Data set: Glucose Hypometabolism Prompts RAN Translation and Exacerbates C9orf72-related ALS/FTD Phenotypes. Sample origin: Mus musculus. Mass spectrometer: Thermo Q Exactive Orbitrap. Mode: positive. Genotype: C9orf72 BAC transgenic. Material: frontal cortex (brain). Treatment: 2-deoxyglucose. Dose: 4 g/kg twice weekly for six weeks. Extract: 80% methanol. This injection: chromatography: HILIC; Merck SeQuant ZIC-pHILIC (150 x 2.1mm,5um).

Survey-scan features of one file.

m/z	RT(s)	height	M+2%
124.112	555	3.8e4	-
194.048	555	3.8e4	-
184.063	556	1.5e5	-
365.173	556	9.0e4	-
206.149	556	5.2e4	-
142.086	556	4.4e4	-
228.133	556	3.9e4	-
247.139	558	5.2e5	-
127.050	558	4.4e5	-
112.087	558	3.8e5	-
88.075	558	3.1e5	-
168.076	558	2.4e5	-
235.114	558	2.2e5	-
260.171	558	1.7e5	-
263.159	558	1.0e5	-
207.097	558	9.0e4	-
231.083	558	8.9e4	-
345.176	558	7.1e4	-
175.082	558	6.2e4	-
371.112	558	3.6e4	-
276.143	560	4.3e5	-
253.065	560	1.2e5	-
190.107	560	8.3e4	-
172.115	560	7.8e4	-
321.165	560	5.9e4	-
172.883	560	5.3e4	-
275.159	560	5.2e4	-
203.084	560	4.4e4	-
229.117	560	4.1e4	-
163.053	561	1.7e5	-
261.143	561	8.0e4	-
201.123	561	5.3e4	-
202.070	561	3.6e4	-
174.087	563	5.2e5	-
233.149	563	4.3e5	-
156.076	563	4.0e5	-
148.096	563	3.6e5	-
263.073	563	2.4e5	-
268.103	563	2.2e5	-
272.159	563	1.6e5	-
230.113	563	1.5e5	-
177.086	563	1.2e5	-
162.076	563	1.1e5	-
188.034	563	6.8e4	-
239.138	563	5.6e4	-
180.086	563	4.9e4	-
184.060	563	4.6e4	-
302.086	563	4.0e4	-
310.113	563	3.9e4	-
293.133	563	3.6e4	-
137.107	563	3.6e4	-
322.909	563	3.5e4	-
231.144	564	3.5e5	-
243.108	564	2.7e5	-
290.159	564	2.4e5	-
329.128	564	1.4e5	-
198.112	564	1.2e5	-
276.191	564	1.2e5	-
198.974	564	8.5e4	-
198.088	564	7.6e4	-
198.042	564	7.2e4	-
317.105	564	4.7e4	-
90.055	565	4.5e5	-
203.138	565	4.1e5	-
262.127	565	2.2e5	-
145.097	565	6.6e4	-
336.086	566	2.1e5	-
786.160	566	1.7e5	-
155.010	566	1.5e5	-
307.146	566	8.7e4	-
167.081	566	7.5e4	-
186.123	566	7.4e4	-
758.218	566	6.9e4	-
342.138	566	4.9e4	-
362.082	568	1.8e5	-
72.055	568	1.6e5	-
210.053	568	1.4e5	-
384.064	568	1.3e5	-
132.094	569	2.7e5	-
296.065	569	2.5e5	-
356.076	569	1.2e5	-
262.035	569	1.1e5	-
251.184	569	8.0e4	-
207.158	569	7.9e4	-
411.160	570	2.8e5	-
254.079	570	1.9e5	-
537.193	570	1.8e5	-
235.024	570	1.6e5	-
284.105	570	1.4e5	-
237.022	570	5.1e4	-
515.211	571	4.3e5	-
542.229	571	3.1e5	-
259.107	571	1.7e5	-
128.070	571	1.3e5	-
323.956	571	5.0e4	-
520.247	572	5.1e5	-
241.129	572	4.5e5	-
132.031	572	2.1e5	-
651.316	574	4.8e5	-
184.073	574	1.8e5	-
